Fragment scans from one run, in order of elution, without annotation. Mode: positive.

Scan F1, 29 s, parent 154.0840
TOP (50-100%) at m/z 154.084.
LOW (0-5%) at m/z 136.040 / 150.990 / 110.073 / 131.973 / 111.985 / 80.053 / 137.043.

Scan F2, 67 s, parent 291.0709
TOP (50-100%) at m/z 159.027 / 291.068.
HIGH (20-50%) at m/z 200.088.
MID (5-20%) at m/z 213.078 / 166.086 / 111.046 / 129.057 / 85.027 / 141.014 / 201.093 / 128.072 / 120.081 / 273.158 / 167.101 / 118.089 / 226.066 / 214.077.
LOW (0-5%) at m/z 175.014 / 230.048 / 178.053 / 223.008 / 116.064 / 163.087 / 145.103 / 245.061 / 273.053 / 83.050 / 133.001 / 185.004 / 202.080 / 257.028 / 118.064 / 144.094 / 203.011 / 147.075 / 173.076.

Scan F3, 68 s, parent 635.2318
TOP (50-100%) at m/z 367.150.
HIGH (20-50%) at m/z 247.108.
MID (5-20%) at m/z 230.080 / 368.155 / 137.045 / 340.071 / 332.111 / 350.131 / 188.074 / 294.134 / 472.111 / 170.059 / 152.057 / 184.075 / 202.086 / 231.086.
LOW (0-5%) at m/z 224.042 / 229.097 / 276.121 / 198.092 / 258.119 / 303.126 / 349.140 / 369.154 / 203.088 / 333.119 / 146.060 / 160.076 / 172.080 / 269.084 / 224.078 / 370.154 / 193.007 / 344.052 / 471.143 / 350.091.

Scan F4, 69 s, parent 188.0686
TOP (50-100%) at m/z 188.068.
MID (5-20%) at m/z 143.119 / 132.102.
LOW (0-5%) at m/z 98.975 / 86.094 / 116.068 / 132.071 / 164.030 / 134.997 / 170.049 / 163.961 / 118.065 / 144.948 / 171.108.

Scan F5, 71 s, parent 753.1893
TOP (50-100%) at m/z 588.112 / 136.062.
HIGH (20-50%) at m/z 428.037 / 348.070.
MID (5-20%) at m/z 589.112 / 166.088 / 152.058 / 524.065 / 429.035 / 284.109.
LOW (0-5%) at m/z 188.070 / 590.105 / 137.062 / 120.082 / 349.077 / 542.060 / 543.075 / 588.042 / 137.048 / 97.033 / 587.994 / 119.038 / 430.032 / 77.985 / 250.094 / 232.082 / 590.201 / 269.089 / 583.263 / 550.185 / 353.146 / 548.274 / 163.975 / 427.514 / 332.039 / 351.060.

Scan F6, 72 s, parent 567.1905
TOP (50-100%) at m/z 152.058 / 284.100.
HIGH (20-50%) at m/z 166.087.
MID (5-20%) at m/z 401.171 / 135.034 / 399.189 / 285.105 / 401.107 / 438.049 / 340.096 / 550.119 / 129.106 / 141.004 / 434.175 / 340.050 / 137.057 / 284.039 / 479.959 / 266.984 / 390.853 / 236.961 / 140.011 / 275.001 / 358.077 / 372.116 / 402.224 / 238.077 / 565.141 / 120.084 / 301.139 / 325.137 / 331.167 / 381.053 / 189.046 / 308.880 / 328.819.

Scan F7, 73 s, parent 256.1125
TOP (50-100%) at m/z 173.985 / 228.065.
HIGH (20-50%) at m/z 212.106 / 192.981 / 155.973 / 139.055 / 85.027 / 196.914 / 95.026 / 185.991 / 229.202 / 113.025 / 165.066 / 216.990 / 171.982 / 145.111 / 150.975 / 193.030 / 101.057 / 110.070 / 237.133.
MID (5-20%) at m/z 137.027 / 156.976 / 173.058 / 196.950 / 184.073 / 210.093 / 212.002 / 229.069 / 162.019 / 166.086 / 240.096 / 132.961 / 211.062.

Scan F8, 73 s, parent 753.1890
TOP (50-100%) at m/z 588.110 / 136.062.
HIGH (20-50%) at m/z 428.038.
MID (5-20%) at m/z 348.070 / 589.114 / 542.067 / 429.027 / 524.054 / 232.083.
LOW (0-5%) at m/z 166.084 / 590.116 / 120.082 / 119.041 / 97.028 / 430.038 / 525.054 / 331.041 / 137.066 / 588.580 / 587.977 / 188.065 / 349.062 / 330.058 / 266.053 / 406.673 / 465.164 / 137.023 / 543.067 / 138.059 / 350.076 / 404.032 / 298.031 / 524.001 / 626.054 / 285.114 / 481.985.

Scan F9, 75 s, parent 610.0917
TOP (50-100%) at m/z 610.089.
HIGH (20-50%) at m/z 200.933 / 136.061 / 250.093 / 450.019 / 314.966.
MID (5-20%) at m/z 361.008 / 97.031 / 296.957 / 120.085 / 152.060 / 119.010 / 315.975 / 483.993 / 309.964 / 296.886 / 297.958 / 128.027 / 317.992 / 564.057 / 607.080.
LOW (0-5%) at m/z 355.076 / 198.979 / 360.961 / 214.077 / 232.081 / 251.089 / 284.112 / 288.180 / 607.580 / 350.145 / 588.121 / 368.785 / 372.094 / 448.121 / 457.016.

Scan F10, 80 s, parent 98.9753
TOP (50-100%) at m/z 98.975.
HIGH (20-50%) at m/z 99.044.

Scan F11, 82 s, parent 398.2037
TOP (50-100%) at m/z 213.124 / 398.208.
HIGH (20-50%) at m/z 214.123.
MID (5-20%) at m/z 97.029 / 182.080 / 284.161 / 186.103 / 381.022 / 249.915 / 190.130 / 129.104 / 143.951 / 95.059 / 123.053 / 251.026 / 271.096 / 136.064 / 136.995 / 206.125 / 216.039 / 227.108 / 364.145 / 378.915 / 213.158 / 287.104 / 269.022 / 271.035 / 327.947 / 141.103 / 185.087 / 248.061 / 380.918 / 277.090 / 353.112 / 111.054 / 137.064.

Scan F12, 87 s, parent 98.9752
TOP (50-100%) at m/z 98.975.
MID (5-20%) at m/z 98.950 / 99.014 / 99.080.

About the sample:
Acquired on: maXis
Run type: pooled QC
Dataset: CalTech murine model autism study
Tags: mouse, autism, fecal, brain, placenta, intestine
